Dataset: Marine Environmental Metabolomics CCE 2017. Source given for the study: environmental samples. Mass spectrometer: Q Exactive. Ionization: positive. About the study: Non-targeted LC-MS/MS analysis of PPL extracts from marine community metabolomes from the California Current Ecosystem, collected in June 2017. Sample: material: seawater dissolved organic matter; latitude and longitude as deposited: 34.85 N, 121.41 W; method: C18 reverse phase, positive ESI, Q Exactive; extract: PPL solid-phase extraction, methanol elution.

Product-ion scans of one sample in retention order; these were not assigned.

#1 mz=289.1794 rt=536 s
109.065  120
121.101  118
149.060  681
149.096  114
151.076  221
189.128  126
191.107  204
229.159  105
271.169  592
289.179  1000

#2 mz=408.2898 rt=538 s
105.070  34
107.086  30
131.086  46
134.097  108
143.086  41
157.102  31
176.144  95
306.221  40
348.269  331
408.291  1000

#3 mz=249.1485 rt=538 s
83.086  227
95.049  403
107.086  536
109.029  660
121.101  226
125.096  586
189.128  380
207.138  402
231.138  283
249.149  1000

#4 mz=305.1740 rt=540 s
107.086  251
109.065  508
126.031  546
151.076  379
180.174  252
205.122  289
245.153  285
259.169  254
287.164  460
305.173  1000

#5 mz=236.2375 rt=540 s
81.070  711
83.086  112
93.070  158
95.086  331
107.086  183
109.101  328
121.101  181
123.117  314
140.144  162
236.238  1000

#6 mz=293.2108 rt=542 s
85.029  673
95.086  352
107.086  452
113.096  386
119.086  330
121.101  379
135.117  1000
155.107  435
167.107  542
175.148  874

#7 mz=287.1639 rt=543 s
107.086  145
145.101  161
157.102  151
161.060  169
161.096  160
185.133  177
241.159  169
245.154  354
269.154  233
287.163  1000

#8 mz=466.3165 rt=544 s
107.086  216
109.101  286
121.101  218
135.117  224
159.117  230
161.132  215
184.074  1000
430.295  376
448.305  290
466.318  473

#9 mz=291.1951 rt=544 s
133.101  98
175.112  144
177.091  103
213.164  109
215.143  106
229.159  133
231.175  296
255.174  156
273.185  1000
291.195  543

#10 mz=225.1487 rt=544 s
85.065  239
97.101  245
99.044  742
99.081  1000
109.101  197
123.080  483
126.104  552
127.112  568
207.138  468
225.148  658

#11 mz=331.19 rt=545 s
107.086  107
131.085  107
157.101  118
159.117  119
171.117  227
267.175  107
271.169  105
285.185  207
313.180  212
331.190  1000

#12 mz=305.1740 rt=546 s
79.055  376
99.044  377
109.065  351
147.081  581
165.091  430
219.137  294
245.155  361
269.153  298
287.164  536
305.173  1000

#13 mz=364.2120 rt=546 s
107.086  135
157.102  91
161.060  1000
161.096  84
203.107  102
203.144  90
227.144  69
229.123  143
245.154  844
287.164  730

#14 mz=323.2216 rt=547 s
91.054  456
105.070  412
119.086  420
121.101  650
133.101  1000
135.117  441
147.117  762
213.164  860
231.175  755
323.222  444

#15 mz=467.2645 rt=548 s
79.054  475
81.070  327
85.029  655
91.039  450
91.054  1000
93.070  458
97.028  560
105.070  623
133.101  505
305.211  379

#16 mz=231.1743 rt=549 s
91.054  113
105.070  217
119.086  104
131.086  161
133.101  252
145.101  128
147.117  324
171.117  131
213.164  539
231.175  1000

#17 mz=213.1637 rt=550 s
117.070  51
119.086  31
129.070  62
131.086  166
143.086  54
145.101  130
157.101  117
171.117  252
185.133  68
213.164  1000

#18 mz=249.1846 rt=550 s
81.070  184
93.070  259
95.086  164
107.086  262
121.101  483
133.101  192
135.117  397
147.117  194
231.175  218
249.185  1000

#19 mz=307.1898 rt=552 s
95.086  137
97.065  193
109.065  151
109.101  131
113.096  385
151.076  200
155.107  1000
205.123  134
231.138  232
249.149  130

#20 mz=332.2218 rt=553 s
91.054  161
117.070  171
120.081  309
131.085  194
162.091  153
171.117  216
237.164  147
244.206  1000
286.217  595
314.212  228

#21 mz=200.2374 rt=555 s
85.101  26
88.969  30
125.961  22
128.951  115
135.946  43
146.962  109
153.956  35
158.962  40
176.972  21
200.237  1000

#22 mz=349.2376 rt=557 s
119.086  495
131.085  468
145.101  484
159.117  462
173.133  534
215.180  1000
229.195  578
239.180  787
257.190  965
349.237  460

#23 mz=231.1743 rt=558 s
91.054  107
105.070  189
119.086  115
131.086  150
133.101  267
145.101  126
147.117  319
171.117  127
213.164  543
231.175  1000

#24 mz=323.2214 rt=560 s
91.054  385
119.086  357
121.101  470
133.101  940
135.117  401
145.101  342
147.117  721
213.164  973
231.175  1000
323.221  583

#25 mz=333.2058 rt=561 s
81.070  124
93.070  131
95.086  149
105.070  124
107.086  167
119.086  140
159.117  128
173.133  149
315.195  210
333.205  1000

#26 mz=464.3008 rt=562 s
106.050  558
107.086  611
109.101  1000
121.101  776
135.117  849
151.112  749
159.117  622
171.117  584
185.133  584
428.280  981

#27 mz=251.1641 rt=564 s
95.086  151
109.101  495
123.117  150
133.101  117
151.075  172
177.091  164
187.149  122
215.143  122
233.154  1000
251.163  113

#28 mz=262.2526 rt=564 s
81.070  133
93.070  120
95.086  159
105.070  151
107.086  200
119.086  106
121.101  110
124.112  115
245.226  89
262.253  1000

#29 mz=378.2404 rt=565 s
79.054  49
80.050  140
82.065  48
91.054  76
93.070  57
94.065  543
105.070  57
119.086  89
133.101  53
262.253  1000

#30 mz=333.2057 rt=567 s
93.070  339
105.034  255
105.070  338
107.086  372
133.101  235
149.096  939
156.036  229
171.117  238
315.196  284
333.206  1000

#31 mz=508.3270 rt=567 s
86.097  45
104.107  1000
132.102  236
178.108  55
508.328  665

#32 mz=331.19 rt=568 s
95.086  157
107.086  165
145.101  158
155.107  173
161.060  145
259.169  155
271.169  155
285.184  156
313.179  321
331.188  1000

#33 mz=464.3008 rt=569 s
106.050  614
107.086  620
109.101  1000
121.101  817
135.117  917
151.112  791
159.117  598
171.117  579
428.280  855
446.290  582

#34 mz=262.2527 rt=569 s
81.070  146
93.070  125
95.086  172
105.070  151
107.086  219
119.086  120
121.101  122
124.112  107
245.227  102
262.253  1000

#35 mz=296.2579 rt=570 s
79.055  128
81.070  277
82.065  159
86.060  182
93.070  121
95.086  231
107.086  191
109.101  171
121.101  205
278.248  1000

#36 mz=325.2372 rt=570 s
79.054  394
81.070  653
93.070  640
95.086  501
107.086  445
121.101  610
135.117  881
149.133  592
215.180  1000
233.190  834

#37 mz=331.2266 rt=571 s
95.086  1000
129.070  702
143.086  635
157.101  494
169.101  499
187.148  597
263.179  560
281.190  522
299.200  531
331.227  694

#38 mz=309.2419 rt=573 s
81.070  439
83.086  165
93.070  164
95.086  575
107.086  150
109.101  332
119.086  121
133.101  122
135.117  114
309.242  1000

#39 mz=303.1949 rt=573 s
95.086  131
107.086  132
123.081  172
133.101  132
151.076  261
179.107  127
189.127  114
207.138  177
256.004  132
303.195  1000

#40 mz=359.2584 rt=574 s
79.055  704
81.070  1000
91.054  892
93.070  968
95.086  772
105.070  722
107.086  713
119.086  893
131.086  695
145.102  755

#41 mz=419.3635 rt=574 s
79.054  217
81.070  203
105.070  1000
117.070  408
119.086  214
131.086  562
145.101  292
355.300  214
384.327  889
401.353  301

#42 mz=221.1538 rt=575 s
119.086  52
133.101  117
145.101  25
151.076  62
161.133  332
175.148  30
179.143  40
185.133  25
203.143  34
221.154  1000

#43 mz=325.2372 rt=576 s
79.054  317
81.070  517
93.070  545
95.086  361
107.086  389
121.101  542
135.117  850
149.133  576
215.180  1000
233.190  894

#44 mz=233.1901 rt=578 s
105.070  271
119.086  288
131.085  301
145.101  380
159.117  1000
173.133  307
177.091  272
187.148  567
215.179  222
233.190  318

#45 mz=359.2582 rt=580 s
79.054  571
81.070  511
85.029  1000
91.054  719
93.070  791
95.086  500
105.070  602
119.085  582
131.086  532
145.101  490

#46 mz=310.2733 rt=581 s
79.054  157
81.070  1000
86.060  597
93.070  190
95.086  535
107.086  183
109.101  268
135.117  164
145.101  161
292.263  606

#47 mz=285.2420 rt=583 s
81.070  142
83.086  68
85.101  197
95.086  285
97.101  66
109.101  146
123.117  73
211.206  75
229.216  104
285.242  1000

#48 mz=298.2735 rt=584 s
79.054  97
81.070  113
86.097  187
91.054  99
95.086  118
104.107  97
184.074  155
256.003  150
280.263  1000
294.110  111

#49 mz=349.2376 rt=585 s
119.086  375
133.101  403
145.101  418
159.117  413
173.133  427
215.180  1000
229.195  635
239.179  582
257.190  906
349.238  496

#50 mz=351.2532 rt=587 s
81.070  370
105.070  364
119.086  419
121.101  444
147.117  432
161.133  795
175.148  502
241.195  801
259.206  961
351.254  1000

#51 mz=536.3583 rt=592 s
86.097  47
104.107  1000
132.102  236
178.108  63
536.359  792

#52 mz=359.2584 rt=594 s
79.055  833
81.070  680
91.054  1000
93.070  995
95.086  709
105.070  703
107.086  518
119.086  645
131.086  693
359.258  538

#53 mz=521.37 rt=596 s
86.097  103
87.100  26
104.107  14
125.000  61
184.073  1000
185.077  242
236.149  18
503.334  14
521.365  55

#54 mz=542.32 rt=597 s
86.097  444
95.086  98
104.107  356
146.982  1000
184.074  882
337.274  321
439.282  96
455.277  324
483.248  696
542.324  437

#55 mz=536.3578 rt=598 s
79.054  11
86.097  35
91.054  14
93.070  12
95.086  13
104.107  1000
132.102  207
192.123  27
536.359  998

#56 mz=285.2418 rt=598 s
81.070  150
83.086  62
85.101  157
95.086  272
97.101  86
109.101  143
123.117  66
211.205  84
229.216  86
285.242  1000

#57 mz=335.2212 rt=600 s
81.070  1000
93.070  869
95.086  925
105.070  497
107.086  768
109.101  516
131.086  559
145.101  660
149.133  504
335.220  837

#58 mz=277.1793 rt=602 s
81.070  23
93.070  27
133.101  28
147.044  703
159.117  29
165.055  1000
203.107  218
221.117  487
259.169  81
277.180  67

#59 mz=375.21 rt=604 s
109.101  5
173.057  11
236.974  6
311.161  131
328.164  37
343.188  258
375.215  1000

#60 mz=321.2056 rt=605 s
135.080  162
149.096  150
155.107  167
165.091  267
191.107  150
231.138  140
263.164  149
289.179  179
303.195  161
321.206  1000

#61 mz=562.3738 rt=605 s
86.097  45
104.107  1000
132.102  229
178.107  58
562.375  667

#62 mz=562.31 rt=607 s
86.097  44
104.107  1000
132.102  211
178.107  27

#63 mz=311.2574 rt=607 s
81.070  220
83.086  203
93.070  96
95.086  212
97.101  173
107.086  85
109.101  92
121.101  176
135.117  134
311.258  1000

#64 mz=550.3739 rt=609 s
79.054  33
81.070  26
91.054  43
93.070  35
95.086  24
104.107  148
105.070  23
132.102  24
192.123  110
550.374  1000

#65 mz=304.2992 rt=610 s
91.054  445
212.238  258
304.300  1000

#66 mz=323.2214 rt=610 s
107.086  100
109.101  113
121.101  122
137.096  118
149.096  285
165.091  96
173.118  100
181.122  105
291.195  1000
323.223  259

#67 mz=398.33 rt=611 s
81.070  21
83.086  21
85.029  1000
95.086  22
109.101  18
144.102  37
205.123  53
339.254  42
380.317  431
398.327  723

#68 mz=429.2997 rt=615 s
81.070  694
95.085  653
105.070  812
121.101  665
123.117  781
271.170  598
273.185  1000
276.269  428
369.280  521
429.301  464

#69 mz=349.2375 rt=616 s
79.054  564
81.070  805
93.070  980
95.086  414
105.070  459
107.086  855
135.080  431
145.101  506
149.133  477
151.076  1000

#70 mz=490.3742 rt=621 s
81.070  23
86.096  32
104.107  966
132.102  224
178.108  68
447.250  19
490.374  1000

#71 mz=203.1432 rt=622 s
119.086  25
143.086  11
145.101  8
156.094  8
157.101  59
159.117  12
161.133  25
170.109  121
185.133  306
203.143  1000

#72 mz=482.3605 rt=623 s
86.097  95
104.107  1000
125.000  60
184.074  141
482.361  209

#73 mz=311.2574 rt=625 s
81.070  104
83.086  482
85.101  63
95.086  88
97.101  453
107.086  63
111.117  135
121.101  91
135.117  71
311.258  1000

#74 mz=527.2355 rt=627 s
86.097  13
124.938  45
142.948  15
198.975  1000
216.985  59
311.258  17
312.262  38
435.189  115
527.236  418

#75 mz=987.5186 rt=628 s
180.898  23
195.003  1000
293.103  24
311.258  120
326.989  25
395.444  26
505.254  391
593.302  25
970.957  27

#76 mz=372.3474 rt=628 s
81.070  756
83.086  897
95.086  676
97.101  1000
109.101  374
111.117  555
121.101  311
123.117  340
283.263  394
319.301  410

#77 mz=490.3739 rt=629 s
86.097  37
104.107  1000
132.102  202
490.374  879

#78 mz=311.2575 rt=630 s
81.070  133
83.086  468
93.070  83
95.086  138
97.101  367
107.086  92
111.117  134
121.101  102
135.117  81
311.258  1000

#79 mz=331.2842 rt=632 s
81.070  659
83.086  326
85.101  465
95.086  769
107.086  307
109.101  468
119.086  313
149.060  1000
271.170  348
313.273  782

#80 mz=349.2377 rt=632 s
81.070  249
93.070  268
107.086  258
119.086  251
133.101  209
135.081  255
145.101  185
317.210  203
331.227  241
349.237  1000

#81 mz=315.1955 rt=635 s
81.070  90
93.070  73
95.086  119
107.086  104
119.086  78
121.101  93
133.102  93
145.101  80
309.027  70
315.196  1000

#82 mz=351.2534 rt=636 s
93.070  82
107.086  77
121.101  180
149.096  234
151.112  90
153.127  88
163.112  105
181.123  166
319.227  1000
351.253  216

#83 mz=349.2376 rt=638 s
81.070  353
89.060  784
93.070  287
107.086  293
119.086  282
133.086  328
135.081  558
149.096  284
151.076  297
349.236  1000

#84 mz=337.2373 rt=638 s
85.101  56
89.060  95
95.086  40
151.097  115
152.100  51
277.216  253
291.231  76
319.227  509
320.287  53
337.237  1000

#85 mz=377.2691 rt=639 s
79.055  106
81.070  301
95.085  380
107.086  145
109.101  106
121.101  106
145.102  117
173.132  114
227.199  125
377.267  1000

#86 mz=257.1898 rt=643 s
95.086  229
131.086  207
133.101  198
145.101  204
159.117  217
173.133  469
199.148  472
229.196  189
239.180  195
257.190  1000

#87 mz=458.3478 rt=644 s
85.101  194
89.060  862
121.065  881
133.086  658
149.096  150
165.091  640
209.118  217
291.231  214
315.180  1000
441.322  209

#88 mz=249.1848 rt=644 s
81.070  305
93.070  242
95.086  325
105.070  254
107.086  302
109.101  250
147.117  216
189.164  278
231.174  248
249.184  1000

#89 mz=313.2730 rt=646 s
81.070  173
83.086  151
85.101  237
95.086  269
97.101  81
109.101  141
123.117  57
239.237  43
257.248  84
313.273  1000

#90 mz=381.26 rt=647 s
95.016  36
113.017  44
129.048  403
131.027  76
145.043  551
147.022  41
347.289  69
363.320  201
365.299  121
381.261  1000

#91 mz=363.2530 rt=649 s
81.070  163
89.060  128
93.070  180
95.086  138
107.086  201
133.101  229
149.133  143
151.076  143
163.075  121
363.251  1000

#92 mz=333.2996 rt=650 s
85.101  894
89.060  1000
91.054  35
95.086  62
104.968  37
107.070  86
109.101  35
122.978  60
133.086  242
151.097  732

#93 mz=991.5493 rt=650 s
81.070  12
95.086  30
109.101  12
176.993  38
195.003  1000
313.273  285
507.270  403

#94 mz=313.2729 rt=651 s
81.070  127
83.086  122
85.101  182
95.086  231
97.101  65
109.101  123
123.117  59
239.237  47
257.247  76
313.273  1000

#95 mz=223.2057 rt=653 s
85.101  32
93.070  35
95.085  37
97.065  36
107.086  35
109.101  50
121.101  42
125.096  144
153.128  81
223.206  1000

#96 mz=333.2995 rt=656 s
83.086  26
85.101  419
89.060  1000
95.086  14
97.102  11
99.117  30
107.070  60
133.086  198
151.097  582

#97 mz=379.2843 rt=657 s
81.070  99
93.070  84
95.086  99
107.086  95
121.101  184
149.096  227
163.112  130
181.122  169
347.258  1000
379.285  172

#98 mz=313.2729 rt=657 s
81.070  152
83.086  110
85.101  209
89.060  44
95.086  237
97.101  79
109.101  140
123.117  68
257.248  80
313.273  1000

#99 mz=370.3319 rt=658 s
78.037  47
81.070  34
88.076  461
95.086  36
106.086  1000
130.065  120
136.043  37
309.278  123
335.294  36
352.321  41

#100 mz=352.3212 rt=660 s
81.070  653
83.086  199
93.070  127
95.086  788
97.101  133
109.101  472
123.117  233
317.284  196
335.294  1000
352.322  238

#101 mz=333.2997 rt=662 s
85.101  200
89.016  19
89.060  1000
95.050  19
107.070  96
107.086  19
109.065  26
118.131  19
133.086  133
151.097  627

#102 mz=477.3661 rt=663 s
83.086  6
133.102  6
154.084  109
345.290  6
364.282  289
456.823  5
477.367  1000

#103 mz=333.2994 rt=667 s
85.101  524
89.060  1000
117.091  45
133.086  168
142.987  25
151.097  328
154.945  25
158.018  25
167.085  28
204.983  28

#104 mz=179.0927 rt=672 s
95.060  235
96.056  33
97.040  13
110.071  44
120.056  59
137.082  1000
138.067  22
161.060  12
161.083  23
179.093  165

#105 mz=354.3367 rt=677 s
81.070  702
83.086  886
93.037  461
95.016  668
95.086  880
97.101  1000
109.101  568
111.117  512
117.073  362
319.299  636

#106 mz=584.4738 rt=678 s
83.086  36
85.101  186
87.044  33
89.060  1000
117.091  72
133.086  518
177.112  145
285.279  38
447.349  70
567.447  111

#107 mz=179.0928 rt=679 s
95.060  223
96.056  36
97.040  16
110.071  32
120.056  55
122.071  15
137.082  1000
138.066  17
161.083  26
179.093  177

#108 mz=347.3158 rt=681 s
78.968  20
85.101  143
89.060  1000
107.070  52
113.848  28
133.086  204
133.102  47
151.097  332
181.927  24

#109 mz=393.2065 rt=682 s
89.042  21
106.921  11
116.053  748
118.068  12
130.905  10
156.139  14
172.116  1000
204.088  214
236.059  13

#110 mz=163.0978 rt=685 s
81.045  338
82.053  325
95.060  86
97.076  39
98.071  73
122.071  1000
123.079  341
136.087  302
140.082  286
163.098  856

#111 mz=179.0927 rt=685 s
95.060  239
96.056  36
97.039  22
110.071  46
120.056  64
137.082  1000
138.067  29
138.103  14
161.083  29
179.093  170

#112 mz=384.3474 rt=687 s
81.070  112
83.086  211
95.086  170
97.101  222
111.117  160
135.117  133
149.133  99
303.304  231
321.315  270
338.342  1000

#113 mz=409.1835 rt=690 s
86.097  13
89.042  58
95.085  10
116.053  840
128.143  31
130.069  14
172.116  1000
204.088  221

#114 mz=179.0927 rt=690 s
95.060  238
96.056  40
97.040  15
110.072  31
120.056  68
122.071  14
137.082  1000
138.067  20
161.083  23
179.093  167

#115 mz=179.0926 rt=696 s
95.060  195
96.056  47
97.040  17
110.071  38
120.056  71
137.082  1000
138.066  18
161.082  28
179.093  181

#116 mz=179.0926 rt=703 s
95.060  270
96.056  35
97.040  15
110.071  37
120.056  79
137.082  1000
138.066  21
161.082  26
179.093  161

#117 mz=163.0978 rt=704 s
81.045  431
82.053  415
95.060  101
97.076  59
98.072  78
122.071  1000
123.079  357
136.087  323
140.082  296
163.098  825

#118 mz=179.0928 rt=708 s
95.060  259
96.056  42
97.040  24
110.071  41
120.056  62
122.071  13
137.082  1000
138.066  25
161.083  24
179.093  153
